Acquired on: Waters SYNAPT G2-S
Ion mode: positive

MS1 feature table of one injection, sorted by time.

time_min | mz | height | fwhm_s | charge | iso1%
10.59 | 275.161 | 1.8e2 | 60 | - | -
10.59 | 148.113 | 1.4e2 | 32 | - | -
10.65 | 239.089 | 8.4e2 | 172 | - | -
10.65 | 109.076 | 5.5e2 | 107 | - | -
10.65 | 350.253 | 4.0e2 | 72 | - | -
10.65 | 771.615 | 3.6e2 | 13 | - | -
10.65 | 178.134 | 3.3e2 | 91 | - | -
10.65 | 151.097 | 2.6e2 | 55 | - | -
10.65 | 375.251 | 2.4e2 | 44 | - | -
10.65 | 327.176 | 2.0e2 | 39 | - | -
10.72 | 553.381 | 1.1e3 | 16 | - | -
10.72 | 285.130 | 4.1e2 | 131 | - | -
10.72 | 361.146 | 2.5e2 | 70 | - | -
10.72 | 263.126 | 2.3e2 | 36 | - | -
10.72 | 341.193 | 1.5e2 | 40 | - | -
10.78 | 343.130 | 6.1e2 | 28 | - | -
10.78 | 150.102 | 4.6e2 | 151 | - | -
10.78 | 207.111 | 4.2e2 | 181 | - | -
10.78 | 259.152 | 2.8e2 | 55 | - | -
10.78 | 192.139 | 2.5e2 | 182 | - | -
10.78 | 302.078 | 2.3e2 | 31 | - | -
10.86 | 379.112 | 5.0e2 | 15 | - | -
10.86 | 172.111 | 4.4e2 | 20 | - | -
10.86 | 329.230 | 2.9e2 | 144 | - | -
10.86 | 265.139 | 2.9e2 | 39 | - | -
10.86 | 165.048 | 2.8e2 | 59 | - | -
10.86 | 675.514 | 2.6e2 | 36 | - | -
10.86 | 843.720 | 2.6e2 | 36 | - | -
10.86 | 258.281 | 2.5e2 | 63 | - | -
10.86 | 177.103 | 2.2e2 | 36 | - | -
10.86 | 838.837 | 2.2e2 | 16 | - | -
10.86 | 277.144 | 2.1e2 | 24 | - | -
10.86 | 843.666 | 1.5e2 | 28 | - | -
10.91 | 199.181 | 6.1e2 | 43 | - | -
10.91 | 317.135 | 5.8e2 | 55 | - | -
10.91 | 772.610 | 2.7e2 | 31 | - | -
10.91 | 126.078 | 2.5e2 | 99 | - | -
10.91 | 818.670 | 2.1e2 | 70 | - | -
10.91 | 399.247 | 1.9e2 | 34 | - | -
10.91 | 360.362 | 1.5e2 | 23 | - | -
10.91 | 154.098 | 1.5e2 | 44 | - | -
10.97 | 582.399 | 1.0e3 | 15 | 2 | 60
10.97 | 227.126 | 4.5e2 | 99 | - | -
10.97 | 149.082 | 4.3e2 | 86 | - | -
10.97 | 832.685 | 4.2e2 | 24 | - | -
10.97 | 413.323 | 2.2e2 | 39 | - | -
10.97 | 223.095 | 2.2e2 | 98 | - | -
10.97 | 289.177 | 2.0e2 | 71 | - | -
10.97 | 162.128 | 1.9e2 | 23 | - | -
11.05 | 121.089 | 2.5e2 | 39 | - | -
11.05 | 127.087 | 2.1e2 | 107 | - | -
11.05 | 132.081 | 2.1e2 | 55 | - | -
11.05 | 456.835 | 1.4e2 | 36 | - | -
11.11 | 457.271 | 4.9e2 | 28 | - | -
11.11 | 261.144 | 3.4e2 | 68 | - | -
11.11 | 249.146 | 3.4e2 | 39 | - | -
11.11 | 152.082 | 2.5e2 | 34 | - | -
11.11 | 331.223 | 1.9e2 | 44 | - | -
11.11 | 323.147 | 1.7e2 | 71 | - | -
11.18 | 180.113 | 3.6e2 | 52 | - | -
11.18 | 275.163 | 2.6e2 | 28 | - | -
11.18 | 277.140 | 2.1e2 | 39 | - | -
11.18 | 272.156 | 2.0e2 | 36 | - | -
11.18 | 457.348 | 1.8e2 | 20 | - | -
11.18 | 297.130 | 1.2e2 | 40 | - | -
11.24 | 325.270 | 4.0e2 | 47 | - | -
11.24 | 151.123 | 3.3e2 | 118 | - | -
11.24 | 171.063 | 2.5e2 | 106 | - | -
11.24 | 289.127 | 1.6e2 | 28 | - | -
11.32 | 843.683 | 6.5e2 | 44 | - | -
11.32 | 611.422 | 5.2e2 | 23 | 2 | 101
11.32 | 189.115 | 3.6e2 | 55 | - | -
11.32 | 601.511 | 2.8e2 | 28 | - | -
11.32 | 302.145 | 2.5e2 | 161 | - | -
11.32 | 368.871 | 1.8e2 | 83 | - | -
11.32 | 368.424 | 1.8e2 | 47 | - | -
11.32 | 159.091 | 1.6e2 | 32 | - | -
11.38 | 255.121 | 6.3e2 | 36 | - | -
11.38 | 455.311 | 4.7e2 | 24 | - | -
11.38 | 608.945 | 3.6e2 | 15 | - | -
11.38 | 207.099 | 2.9e2 | 20 | - | -
11.38 | 123.101 | 2.6e2 | 20 | - | -
11.38 | 329.189 | 2.6e2 | 28 | - | -
11.38 | 280.098 | 2.3e2 | 47 | - | -
11.43 | 216.129 | 4.8e2 | 55 | - | -
11.43 | 634.875 | 2.7e2 | 111 | - | -
11.43 | 192.175 | 2.6e2 | 67 | - | -
11.43 | 136.076 | 2.2e2 | 83 | - | -
11.43 | 321.204 | 1.9e2 | 32 | - | -
11.51 | 182.191 | 3.0e2 | 52 | - | -
11.51 | 149.023 | 2.1e2 | 24 | - | -
11.57 | 841.712 | 4.6e2 | 24 | - | -
11.57 | 832.688 | 2.6e2 | 31 | - | -
11.57 | 294.175 | 2.2e2 | 55 | - | -
11.57 | 302.082 | 2.0e2 | 34 | - | -
11.64 | 661.462 | 6.3e2 | 28 | - | -
11.64 | 640.442 | 6.1e2 | 16 | 2 | 68
11.64 | 187.094 | 5.8e2 | 31 | - | -
11.64 | 325.198 | 3.3e2 | 91 | - | -
11.64 | 602.519 | 2.1e2 | 59 | - | -
11.64 | 319.225 | 1.4e2 | 24 | - | -
11.70 | 163.098 | 5.4e2 | 107 | - | -
11.70 | 359.205 | 3.1e2 | 59 | - | -
11.70 | 134.072 | 2.8e2 | 60 | - | -
11.70 | 134.096 | 2.3e2 | 111 | - | -
11.70 | 221.162 | 2.2e2 | 75 | - | -
11.70 | 836.776 | 2.0e2 | 36 | - | -
11.70 | 141.102 | 1.6e2 | 36 | - | -
11.78 | 393.297 | 6.5e2 | 59 | - | -
11.78 | 843.695 | 4.2e2 | 44 | - | -
11.78 | 446.885 | 4.0e2 | 70 | - | -
11.78 | 164.143 | 3.3e2 | 96 | - | -
11.78 | 194.131 | 3.2e2 | 20 | - | -
11.78 | 178.134 | 2.4e2 | 91 | - | -
11.78 | 771.616 | 2.3e2 | 15 | - | -
11.78 | 291.158 | 2.2e2 | 99 | - | -
11.78 | 152.082 | 2.2e2 | 52 | - | -
11.78 | 275.160 | 2.1e2 | 32 | - | -
11.78 | 126.066 | 2.1e2 | 62 | - | -
11.78 | 184.980 | 1.6e2 | 39 | - | -
11.78 | 265.177 | 1.6e2 | 44 | - | -
11.78 | 436.859 | 1.4e2 | 42 | - | -
11.84 | 164.118 | 3.9e2 | 111 | - | -
11.84 | 207.097 | 3.5e2 | 16 | - | -
11.84 | 849.785 | 3.1e2 | 39 | - | -
11.84 | 498.899 | 2.9e2 | 67 | - | -
11.84 | 179.118 | 2.8e2 | 190 | - | -
11.84 | 221.165 | 2.8e2 | 36 | - | -
11.84 | 361.243 | 2.7e2 | 60 | - | -
11.84 | 326.379 | 2.3e2 | 174 | - | -
11.84 | 252.125 | 2.2e2 | 36 | - | -
11.84 | 773.623 | 2.2e2 | 42 | - | -
11.84 | 207.123 | 2.2e2 | 55 | - | -
11.84 | 217.081 | 2.0e2 | 36 | - | -
11.84 | 192.112 | 2.0e2 | 20 | - | -
11.84 | 259.094 | 2.0e2 | 102 | - | -
11.84 | 214.149 | 1.8e2 | 47 | - | -
11.84 | 272.189 | 1.5e2 | 31 | - | -
11.89 | 138.103 | 9.1e2 | 237 | - | -
11.89 | 258.278 | 3.1e2 | 63 | - | -
11.89 | 295.187 | 2.6e2 | 39 | - | -
11.89 | 824.769 | 2.4e2 | 52 | - | -
11.89 | 333.335 | 1.8e2 | 44 | - | -
11.89 | 685.438 | 1.4e2 | 40 | - | -
11.97 | 357.147 | 1.9e3 | 39 | 1 | 19
11.97 | 469.327 | 1.4e3 | 24 | 1 | 19
11.97 | 822.749 | 4.6e2 | 70 | - | -
11.97 | 259.115 | 3.6e2 | 150 | - | -
11.97 | 167.080 | 3.2e2 | 91 | - | -
11.97 | 261.147 | 2.9e2 | 31 | - | -
11.97 | 152.107 | 2.6e2 | 76 | - | -
11.97 | 165.105 | 2.5e2 | 34 | - | -
11.97 | 338.108 | 1.7e2 | 28 | - | -
12.03 | 350.257 | 4.1e2 | 39 | - | -
12.03 | 231.138 | 4.0e2 | 23 | - | -
12.03 | 811.758 | 3.0e2 | 44 | - | -
12.03 | 294.942 | 2.6e2 | 36 | - | -
12.03 | 237.109 | 2.2e2 | 70 | - | -
12.03 | 422.881 | 1.6e2 | 39 | - | -
12.10 | 218.108 | 6.8e2 | 178 | - | -
12.10 | 849.770 | 5.7e2 | 51 | - | -
12.10 | 289.155 | 4.6e2 | 32 | - | -
12.10 | 425.132 | 3.6e2 | 44 | - | -
12.10 | 151.123 | 3.6e2 | 55 | - | -
12.10 | 126.086 | 2.4e2 | 44 | - | -
12.10 | 208.108 | 1.6e2 | 31 | - | -
12.16 | 305.155 | 4.9e2 | 39 | - | -
12.16 | 250.178 | 3.3e2 | 91 | - | -
12.16 | 299.110 | 3.3e2 | 118 | - | -
12.16 | 103.076 | 3.2e2 | 68 | - | -
12.16 | 302.141 | 2.0e2 | 31 | - | -
12.16 | 267.122 | 1.7e2 | 28 | - | -
12.24 | 137.107 | 7.0e2 | 261 | - | -
12.24 | 130.065 | 5.8e2 | 88 | - | -
12.24 | 796.734 | 3.5e2 | 59 | - | -
12.24 | 399.247 | 2.8e2 | 43 | - | -
12.24 | 190.109 | 2.8e2 | 67 | - | -
12.24 | 214.253 | 2.2e2 | 39 | - | -
12.24 | 218.129 | 2.1e2 | 28 | - | -
12.24 | 166.134 | 2.0e2 | 55 | - | -
12.24 | 329.231 | 1.9e2 | 28 | - | -
12.24 | 399.308 | 1.8e2 | 52 | - | -
12.24 | 368.427 | 1.8e2 | 16 | - | -
12.24 | 351.155 | 1.8e2 | 31 | - | -
12.24 | 280.194 | 1.7e2 | 44 | - | -
12.30 | 354.283 | 5.7e2 | 86 | - | -
12.30 | 191.129 | 4.0e2 | 55 | - | -
12.30 | 575.504 | 2.9e2 | 125 | - | -
12.30 | 698.984 | 2.5e2 | 20 | - | -
12.30 | 271.116 | 1.7e2 | 15 | - | -
12.35 | 175.134 | 4.3e2 | 36 | - | -
12.35 | 313.163 | 3.1e2 | 108 | - | -
12.35 | 442.303 | 2.9e2 | 40 | - | -
12.35 | 180.081 | 2.9e2 | 20 | - | -
12.35 | 226.159 | 2.9e2 | 88 | - | -
12.35 | 603.531 | 2.9e2 | 181 | - | -
12.35 | 249.146 | 2.6e2 | 24 | - | -
12.35 | 138.055 | 2.5e2 | 63 | - | -
12.35 | 159.100 | 2.3e2 | 36 | - | -
12.35 | 225.110 | 2.2e2 | 55 | - | -
12.35 | 206.190 | 2.2e2 | 67 | - | -
12.35 | 188.130 | 1.6e2 | 36 | - | -
12.43 | 829.719 | 6.3e2 | 44 | - | -
12.43 | 817.710 | 4.5e2 | 67 | - | -
12.43 | 190.098 | 2.9e2 | 103 | - | -
12.43 | 369.298 | 2.4e2 | 55 | - | -
12.43 | 307.153 | 2.1e2 | 63 | - | -
12.43 | 331.221 | 1.9e2 | 20 | - | -
12.43 | 263.125 | 1.7e2 | 31 | - | -
12.43 | 353.193 | 1.1e2 | 32 | - | -
12.49 | 810.752 | 5.7e2 | 122 | - | -
12.49 | 274.170 | 5.3e2 | 63 | - | -
12.49 | 230.245 | 3.5e2 | 63 | - | -
12.49 | 241.106 | 2.3e2 | 94 | - | -
12.49 | 127.087 | 2.1e2 | 70 | - | -
12.49 | 132.081 | 2.1e2 | 49 | - | -
12.49 | 394.301 | 2.1e2 | 44 | - | -
12.57 | 601.519 | 4.1e2 | 75 | 1 | 59
12.57 | 295.153 | 2.8e2 | 47 | - | -
12.57 | 329.211 | 2.5e2 | 36 | - | -
12.57 | 262.181 | 2.4e2 | 91 | - | -
12.57 | 287.146 | 2.3e2 | 31 | - | -
12.57 | 188.118 | 2.0e2 | 34 | - | -
12.57 | 148.112 | 1.8e2 | 83 | - | -
12.57 | 263.128 | 1.4e2 | 40 | - | -
12.62 | 123.092 | 1.1e3 | 270 | - | -
12.62 | 165.102 | 3.5e2 | 83 | - | -
12.62 | 245.135 | 3.5e2 | 75 | - | -
12.62 | 291.194 | 3.0e2 | 36 | - | -
12.62 | 262.113 | 2.8e2 | 75 | - | -
12.62 | 703.546 | 2.8e2 | 67 | - | -
12.62 | 818.672 | 2.7e2 | 28 | - | -
12.62 | 283.224 | 2.6e2 | 70 | - | -
12.62 | 349.181 | 2.5e2 | 90 | - | -
12.62 | 173.108 | 2.0e2 | 44 | - | -
12.62 | 136.076 | 1.6e2 | 44 | - | -
12.70 | 848.769 | 1.3e3 | 115 | - | -
12.70 | 610.021 | 6.5e2 | 15 | 3 | 100
12.70 | 745.594 | 6.1e2 | 39 | 1 | 39
12.70 | 730.673 | 5.1e2 | 86 | - | -
12.70 | 771.610 | 4.8e2 | 44 | 1 | 56
12.70 | 176.119 | 4.0e2 | 72 | - | -
12.70 | 287.149 | 3.7e2 | 36 | - | -
12.70 | 241.177 | 3.5e2 | 63 | - | -
12.70 | 595.353 | 3.2e2 | 32 | - | -
12.70 | 837.770 | 2.9e2 | 68 | - | -
12.70 | 167.091 | 2.7e2 | 31 | - | -
12.70 | 579.354 | 2.6e2 | 20 | - | -
12.70 | 290.074 | 1.8e2 | 36 | - | -
12.76 | 595.345 | 5.7e2 | 28 | - | -
12.76 | 565.996 | 5.2e2 | 28 | - | -
12.76 | 614.647 | 3.5e2 | 23 | 3 | 93
12.76 | 599.972 | 3.2e2 | 36 | 3 | 88
12.76 | 593.696 | 2.3e2 | 28 | - | -
12.76 | 550.628 | 1.8e2 | 72 | - | -
12.81 | 551.317 | 6.9e2 | 20 | 3 | 62
12.81 | 580.669 | 5.8e2 | 20 | 3 | 83
12.81 | 216.129 | 5.5e2 | 60 | - | -
12.81 | 317.119 | 4.8e2 | 47 | - | -
12.81 | 152.119 | 4.7e2 | 67 | - | -
12.81 | 521.967 | 4.2e2 | 31 | - | -
12.81 | 549.667 | 4.2e2 | 20 | - | -
12.81 | 175.132 | 4.1e2 | 78 | - | -
12.81 | 355.279 | 3.9e2 | 15 | - | -
12.81 | 727.501 | 1.7e2 | 23 | - | -
12.81 | 277.142 | 1.6e2 | 44 | - | -
12.89 | 536.644 | 6.8e2 | 28 | 3 | 77
12.89 | 483.179 | 6.1e2 | 20 | - | -
12.89 | 585.299 | 5.5e2 | 49 | 3 | 83
12.89 | 570.957 | 4.9e2 | 28 | - | -
12.89 | 683.406 | 3.9e2 | 23 | 2 | 48
12.89 | 823.755 | 3.2e2 | 52 | - | -
12.89 | 166.109 | 2.6e2 | 60 | - | -
12.89 | 133.077 | 2.5e2 | 83 | - | -
12.89 | 442.299 | 2.5e2 | 51 | - | -
12.89 | 564.341 | 2.5e2 | 15 | 3 | 119
12.89 | 534.990 | 2.1e2 | 23 | - | -
12.89 | 239.125 | 2.0e2 | 36 | - | -
12.89 | 797.626 | 1.5e2 | 32 | - | -
12.95 | 734.375 | 4.4e2 | 28 | 2 | 59
12.95 | 756.388 | 4.3e2 | 35 | 2 | 58
12.95 | 526.598 | 4.2e2 | 24 | - | -
12.95 | 778.402 | 3.7e2 | 36 | - | -
12.95 | 705.418 | 3.4e2 | 24 | - | -
12.95 | 305.155 | 3.2e2 | 28 | - | -
12.95 | 577.518 | 3.0e2 | 75 | - | -
12.95 | 507.626 | 2.8e2 | 28 | - | -
12.95 | 259.154 | 2.5e2 | 28 | - | -
12.95 | 317.209 | 2.0e2 | 31 | - | -
13.03 | 849.777 | 6.8e2 | 39 | - | -
13.03 | 336.127 | 3.5e2 | 20 | - | -
13.03 | 309.167 | 3.2e2 | 115 | - | -
13.03 | 822.757 | 2.8e2 | 20 | - | -
13.03 | 797.739 | 2.4e2 | 44 | - | -
13.03 | 769.595 | 1.7e2 | 23 | - | -
13.08 | 174.082 | 8.3e2 | 36 | - | -
13.08 | 399.176 | 3.9e2 | 20 | - | -
13.08 | 136.021 | 3.5e2 | 31 | - | -
13.08 | 350.253 | 3.5e2 | 111 | - | -
13.08 | 130.159 | 3.4e2 | 83 | - | -
13.16 | 213.146 | 9.8e2 | 103 | - | -
13.16 | 158.096 | 7.7e2 | 80 | - | -
13.16 | 111.092 | 7.5e2 | 103 | - | -
13.16 | 162.103 | 6.6e2 | 20 | - | -
13.16 | 108.081 | 4.5e2 | 83 | - | -
13.16 | 355.282 | 4.3e2 | 16 | - | -
13.16 | 293.208 | 3.9e2 | 78 | - | -
13.16 | 848.782 | 3.4e2 | 36 | - | -
13.16 | 250.181 | 2.8e2 | 36 | - | -
13.16 | 541.274 | 2.7e2 | 31 | - | -
13.16 | 712.369 | 2.3e2 | 31 | 2 | 141
13.22 | 107.967 | 1.5e3 | 28 | - | -
13.22 | 184.889 | 1.4e3 | 16 | - | -
13.22 | 271.188 | 1.0e3 | 28 | - | -
13.22 | 301.162 | 1.0e3 | 194 | - | -
13.22 | 245.100 | 7.7e2 | 51 | - | -
13.22 | 297.240 | 7.6e2 | 44 | - | -
13.22 | 331.209 | 7.0e2 | 25 | - | -
13.22 | 157.084 | 6.1e2 | 72 | - | -
13.22 | 289.153 | 5.9e2 | 33 | - | -
13.22 | 227.126 | 4.8e2 | 23 | - | -
13.22 | 128.143 | 4.2e2 | 16 | - | -
13.22 | 387.137 | 4.0e2 | 28 | - | -
13.22 | 361.245 | 3.8e2 | 12 | - | -
13.22 | 270.978 | 3.2e2 | 20 | - | -
13.22 | 234.892 | 2.8e2 | 33 | - | -
13.22 | 106.065 | 2.4e2 | 44 | - | -
13.22 | 249.146 | 2.4e2 | 33 | - | -
13.28 | 194.118 | 1.9e3 | 15 | 1 | 21
13.28 | 218.920 | 1.3e3 | 25 | - | -
13.28 | 110.071 | 8.6e2 | 23 | - | -
13.28 | 136.112 | 7.1e2 | 64 | - | -
13.28 | 178.123 | 7.0e2 | 28 | - | -
13.28 | 844.688 | 5.7e2 | 12 | - | -
13.28 | 843.669 | 5.6e2 | 39 | - | -
13.28 | 177.114 | 4.0e2 | 127 | - | -
13.28 | 273.132 | 2.8e2 | 75 | - | -
13.28 | 151.087 | 2.1e2 | 75 | - | -
13.28 | 207.098 | 2.1e2 | 25 | - | -
13.36 | 125.071 | 1.4e3 | 20 | - | -
13.36 | 290.074 | 3.9e2 | 33 | - | -
13.42 | 204.889 | 1.8e3 | 16 | - | -
13.42 | 240.881 | 1.8e3 | 16 | - | -
13.42 | 170.928 | 1.3e3 | 12 | - | -
13.42 | 133.063 | 1.2e3 | 28 | - | -
13.42 | 156.890 | 9.3e2 | 16 | - | -
13.42 | 130.933 | 8.9e2 | 12 | - | -
13.42 | 104.955 | 8.1e2 | 12 | - | -
13.42 | 186.923 | 8.1e2 | 12 | - | -
13.42 | 158.927 | 7.8e2 | 16 | - | -
13.42 | 119.957 | 7.1e2 | 12 | - | -
13.42 | 193.940 | 7.0e2 | 16 | - | -
13.42 | 182.961 | 6.9e2 | 12 | - | -
13.42 | 128.957 | 5.9e2 | 17 | - | -
13.42 | 197.916 | 5.1e2 | 39 | - | -
13.49 | 122.964 | 1.1e3 | 20 | - | -
13.49 | 109.969 | 7.1e2 | 20 | - | -
13.55 | 220.111 | 3.6e2 | 143 | - | -
13.63 | 104.008 | 4.4e2 | 24 | - | -
13.63 | 280.985 | 4.0e2 | 32 | - | -
13.63 | 115.979 | 3.7e2 | 33 | - | -
13.63 | 127.978 | 3.0e2 | 47 | - | -
13.63 | 131.974 | 2.8e2 | 28 | - | -
13.69 | 230.890 | 1.5e3 | 39 | - | -
13.69 | 116.975 | 1.1e3 | 31 | - | -
13.69 | 192.921 | 7.1e2 | 23 | - | -
13.69 | 239.958 | 6.2e2 | 39 | - | -
13.69 | 158.003 | 4.4e2 | 28 | - | -
13.69 | 180.989 | 3.0e2 | 23 | - | -
13.74 | 111.968 | 1.0e3 | 36 | - | -
13.74 | 201.927 | 4.2e2 | 39 | - | -
13.74 | 311.834 | 3.4e2 | 28 | - | -
13.74 | 219.926 | 2.9e2 | 24 | - | -
13.74 | 347.818 | 2.5e2 | 36 | - | -
13.74 | 146.952 | 1.9e2 | 39 | - | -
13.82 | 193.931 | 6.2e2 | 39 | - | -
13.82 | 192.938 | 4.9e2 | 31 | - | -
13.82 | 116.951 | 4.2e2 | 47 | - | -
13.82 | 226.393 | 3.9e2 | 36 | - | -
13.82 | 140.959 | 3.7e2 | 43 | - | -
13.82 | 181.985 | 3.4e2 | 44 | - | -
13.82 | 196.410 | 3.3e2 | 24 | - | -
13.82 | 213.889 | 3.2e2 | 39 | - | -
13.82 | 178.910 | 3.1e2 | 55 | - | -
13.82 | 139.964 | 3.1e2 | 39 | - | -
13.82 | 137.947 | 2.8e2 | 20 | - | -
13.82 | 186.900 | 2.7e2 | 39 | - | -
13.82 | 263.876 | 2.2e2 | 39 | - | -
13.82 | 194.005 | 2.0e2 | 31 | - | -
13.88 | 114.971 | 1.8e3 | 44 | - | -
13.88 | 188.938 | 8.2e2 | 43 | - | -
13.88 | 135.992 | 7.8e2 | 31 | - | -
13.88 | 275.887 | 6.1e2 | 59 | - | -
13.88 | 160.964 | 5.5e2 | 36 | - | -
13.88 | 131.962 | 5.0e2 | 20 | - | -
13.88 | 114.963 | 4.8e2 | 28 | - | -
13.88 | 219.929 | 4.0e2 | 47 | - | -
13.88 | 263.870 | 4.0e2 | 28 | - | -
13.88 | 113.940 | 3.1e2 | 68 | - | -
13.88 | 183.915 | 2.5e2 | 44 | - | -
